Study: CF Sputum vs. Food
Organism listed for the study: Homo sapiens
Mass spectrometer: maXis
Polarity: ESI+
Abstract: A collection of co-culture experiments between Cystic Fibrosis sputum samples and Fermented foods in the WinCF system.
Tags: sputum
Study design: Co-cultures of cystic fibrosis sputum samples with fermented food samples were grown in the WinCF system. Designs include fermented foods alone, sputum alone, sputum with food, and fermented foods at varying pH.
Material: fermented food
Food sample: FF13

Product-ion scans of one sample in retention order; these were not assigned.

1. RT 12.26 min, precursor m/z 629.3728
* (97.0789, 1116)
* (109.1009, 1334)
* (163.1134, 1135)
* (191.1341, 1036)
* (200.1307, 1215)
* (205.1334, 1434)
* (218.9885, 1075)
* (224.0924, 1195)
* (267.1646, 1374)
* (301.1469, 1075)
* (307.1477, 1116)
* (379.2434, 1116)
* (426.4085, 1295)
* (491.3604, 1415)
* (496.2769, 2590)
* (509.1167, 1155)
* (517.4753, 1274)
* (582.4968, 1215)
* (583.4423, 1155)
* (585.8744, 1116)
* (627.5201, 1653)
* (629.3725, 9999)

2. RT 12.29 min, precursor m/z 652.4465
* (118.0818, 1227)
* (256.2822, 1247)
* (257.2697, 1288)
* (263.2342, 2253)
* (303.1434, 1227)
* (318.1940, 1247)
* (361.2781, 1368)
* (383.1334, 1328)
* (433.4597, 1409)
* (439.2057, 2434)
* (440.2058, 1267)
* (495.2635, 6396)
* (495.3994, 1388)
* (496.2714, 2978)
* (536.5773, 1871)
* (551.3282, 9999)
* (552.3366, 3059)
* (553.3620, 1449)
* (593.5095, 1307)
* (607.3933, 3662)
* (608.3974, 2856)
* (649.5720, 1750)

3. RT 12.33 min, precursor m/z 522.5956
* (101.0687, 67)
* (124.0876, 126)
* (139.0457, 76)
* (214.0415, 71)
* (266.2480, 70)
* (268.2992, 112)
* (270.2796, 148)
* (270.3117, 357)
* (271.3196, 130)
* (282.3239, 143)
* (283.2599, 135)
* (334.8805, 68)
* (345.3723, 89)
* (389.7303, 86)
* (444.1306, 75)
* (474.3413, 68)
* (493.6919, 70)
* (504.5096, 68)
* (506.5644, 110)
* (520.5682, 69)
* (520.5829, 78)
* (522.5959, 9999)

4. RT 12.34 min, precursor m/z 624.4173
* (59.0011, 1300)
* (130.1587, 1407)
* (151.1470, 1300)
* (165.0478, 1236)
* (184.8837, 1279)
* (253.2074, 1258)
* (282.3103, 1385)
* (298.3202, 1215)
* (319.2295, 1215)
* (327.2958, 1258)
* (374.2530, 1556)
* (417.6555, 1365)
* (429.3341, 1236)
* (439.2027, 1919)
* (495.2612, 9999)
* (496.2670, 2345)
* (551.3246, 5991)
* (552.3311, 5673)
* (607.3845, 3476)
* (608.3985, 1578)
* (620.7141, 1365)
* (621.5909, 1365)

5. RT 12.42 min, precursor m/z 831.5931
* (108.0423, 646)
* (110.0705, 565)
* (124.0860, 715)
* (162.9990, 865)
* (165.1097, 634)
* (184.0725, 669)
* (219.1177, 773)
* (234.0983, 577)
* (243.2401, 900)
* (263.0926, 669)
* (273.9948, 738)
* (285.0982, 911)
* (307.0768, 577)
* (355.0638, 669)
* (365.0970, 623)
* (424.3499, 600)
* (459.2645, 577)
* (521.2346, 577)
* (568.3346, 646)
* (747.3987, 588)
* (775.2436, 588)
* (831.5965, 9999)

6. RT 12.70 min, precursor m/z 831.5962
* (109.0988, 951)
* (184.0774, 828)
* (189.1252, 767)
* (247.1689, 782)
* (266.0808, 767)
* (307.0818, 1395)
* (309.0887, 828)
* (354.1624, 874)
* (357.0300, 843)
* (364.1400, 828)
* (397.2321, 828)
* (409.2950, 874)
* (411.2558, 951)
* (539.3530, 1196)
* (558.9540, 997)
* (637.4879, 981)
* (638.5186, 1166)
* (648.5735, 782)
* (666.5977, 1350)
* (689.5795, 905)
* (719.4798, 905)
* (831.6008, 9999)

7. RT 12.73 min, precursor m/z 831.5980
* (123.1093, 1739)
* (166.0949, 1220)
* (166.1180, 1020)
* (221.0823, 1100)
* (222.8711, 1379)
* (234.0959, 1040)
* (235.0945, 1080)
* (260.0425, 1420)
* (261.2169, 1020)
* (265.1123, 980)
* (267.0854, 1200)
* (298.2807, 1200)
* (304.8809, 1060)
* (321.2127, 1040)
* (374.1898, 1060)
* (398.2392, 1180)
* (417.0244, 1000)
* (605.4453, 1140)
* (648.5991, 1820)
* (667.6143, 1140)
* (829.6609, 1080)
* (831.5989, 9999)

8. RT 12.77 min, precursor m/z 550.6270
* (84.0858, 786)
* (121.1035, 1617)
* (183.1262, 1230)
* (233.2292, 763)
* (267.3332, 911)
* (268.2643, 2597)
* (269.2653, 1025)
* (270.2783, 1981)
* (282.3150, 889)
* (284.2972, 1070)
* (286.2765, 1093)
* (298.3094, 900)
* (309.2781, 820)
* (311.2877, 877)
* (352.3607, 752)
* (383.2600, 752)
* (492.5483, 1538)
* (508.5433, 9701)
* (509.5464, 3213)
* (527.0778, 786)
* (534.5590, 956)
* (550.6265, 9999)

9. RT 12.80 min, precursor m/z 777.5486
* (123.1378, 810)
* (184.0731, 8466)
* (185.0803, 884)
* (186.1001, 766)
* (217.1948, 898)
* (221.0849, 810)
* (247.1654, 766)
* (313.9609, 810)
* (324.2118, 839)
* (337.2684, 766)
* (338.2714, 1634)
* (395.1307, 766)
* (469.2916, 839)
* (495.5552, 766)
* (497.3087, 913)
* (637.5186, 810)
* (653.5485, 1060)
* (682.3264, 854)
* (758.5430, 1060)
* (775.4048, 913)
* (775.5723, 766)
* (777.5513, 9999)

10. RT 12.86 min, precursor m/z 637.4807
* (101.0686, 1599)
* (108.0482, 1599)
* (113.0684, 1897)
* (166.0966, 1680)
* (178.1432, 1626)
* (235.0201, 1815)
* (327.2384, 1708)
* (373.2232, 1437)
* (400.6843, 1517)
* (448.6624, 1572)
* (453.2255, 2221)
* (454.2171, 1924)
* (467.5388, 1544)
* (508.5468, 2168)
* (509.2748, 2519)
* (509.5399, 1734)
* (510.2874, 1653)
* (565.3404, 2357)
* (581.3771, 1490)
* (595.3015, 1599)
* (621.5961, 2683)
* (637.4749, 9999)

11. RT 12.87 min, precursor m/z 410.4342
* (95.0852, 3987)
* (102.0708, 3660)
* (110.0034, 3987)
* (117.0642, 3791)
* (130.1610, 4770)
* (142.9402, 3791)
* (143.0852, 4184)
* (144.0832, 4904)
* (151.0688, 3660)
* (158.1526, 9999)
* (158.1922, 3660)
* (160.1207, 5162)
* (161.1297, 3923)
* (172.1167, 3856)
* (181.0977, 3727)
* (191.1746, 3595)
* (215.1277, 3856)
* (223.1579, 3727)
* (284.3159, 4574)
* (314.2873, 4444)
* (322.1593, 4444)
* (410.4322, 9214)

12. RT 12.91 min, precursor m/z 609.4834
* (101.0851, 1196)
* (102.0702, 1177)
* (102.1251, 1138)
* (109.0984, 1138)
* (130.0998, 1119)
* (137.0908, 1196)
* (143.1114, 1366)
* (153.0912, 1100)
* (155.1716, 1328)
* (179.1422, 1025)
* (197.1574, 987)
* (230.1998, 1063)
* (271.3059, 1081)
* (272.1185, 1138)
* (276.0445, 1177)
* (321.0756, 1214)
* (333.1985, 1025)
* (371.2022, 1214)
* (389.2127, 1348)
* (401.2496, 1119)
* (607.5156, 1385)
* (609.4862, 9999)

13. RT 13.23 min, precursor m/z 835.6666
* (81.0729, 1608)
* (95.0835, 1319)
* (107.0836, 1278)
* (123.0803, 1443)
* (146.9790, 1732)
* (184.0712, 9999)
* (185.0769, 3340)
* (203.1733, 1299)
* (265.1050, 2514)
* (313.2686, 2805)
* (316.2823, 1361)
* (361.2799, 1774)
* (465.2990, 1505)
* (474.3827, 1361)
* (574.4948, 1402)
* (652.6045, 2907)
* (702.6049, 2226)
* (776.5964, 2103)
* (777.5910, 2185)
* (832.5891, 1505)
* (832.6882, 2165)
* (835.6683, 4555)

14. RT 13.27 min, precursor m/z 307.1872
* (74.9362, 1196)
* (98.9087, 1175)
* (101.0654, 1092)
* (107.0649, 1382)
* (119.9533, 1649)
* (137.0653, 1484)
* (148.0843, 2020)
* (150.1007, 1443)
* (159.0764, 1072)
* (163.1105, 1402)
* (163.9952, 1382)
* (166.0985, 2722)
* (189.1083, 1216)
* (190.1002, 1155)
* (194.9839, 1299)
* (204.8654, 1155)
* (204.8882, 1113)
* (207.1234, 9999)
* (208.1046, 1092)
* (216.9016, 1155)
* (272.9296, 1463)
* (305.2815, 1732)

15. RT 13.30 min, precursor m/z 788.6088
* (102.9323, 1405)
* (120.9677, 953)
* (184.0726, 9999)
* (185.0741, 970)
* (227.2029, 1070)
* (237.9243, 903)
* (262.0517, 936)
* (273.1559, 1103)
* (313.2719, 1321)
* (339.2958, 1070)
* (353.3048, 2090)
* (441.2162, 1120)
* (475.8975, 886)
* (492.7832, 920)
* (498.7893, 886)
* (505.0150, 920)
* (518.9172, 953)
* (605.5430, 1639)
* (606.5566, 1171)
* (606.6415, 903)
* (625.7816, 886)
* (767.7443, 970)

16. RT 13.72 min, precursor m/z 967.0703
* (135.0022, 1727)
* (267.1125, 1544)
* (273.3340, 1439)
* (649.3270, 2015)
* (670.2401, 1675)
* (670.3894, 1152)
* (691.3646, 1492)
* (693.8023, 1388)
* (719.4767, 1518)
* (724.9041, 2776)
* (727.4968, 2146)
* (728.7036, 1623)
* (785.2439, 1597)
* (786.7653, 1754)
* (802.8826, 1335)
* (806.9374, 1178)
* (874.8260, 1361)
* (919.5195, 1204)
* (922.0135, 9999)
* (922.0896, 1256)
* (922.9927, 5995)
* (924.0307, 1597)

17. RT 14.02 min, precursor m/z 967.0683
* (79.0029, 1426)
* (189.0155, 879)
* (210.0564, 703)
* (503.1016, 976)
* (604.6519, 703)
* (616.7064, 723)
* (650.7308, 879)
* (680.6394, 820)
* (694.7712, 762)
* (715.4354, 762)
* (724.2780, 723)
* (734.5966, 625)
* (745.7641, 1016)
* (758.8163, 898)
* (764.8296, 1074)
* (769.8956, 605)
* (830.7703, 976)
* (853.7823, 957)
* (922.0114, 9999)
* (922.1312, 918)
* (923.0128, 2285)
* (924.0155, 723)
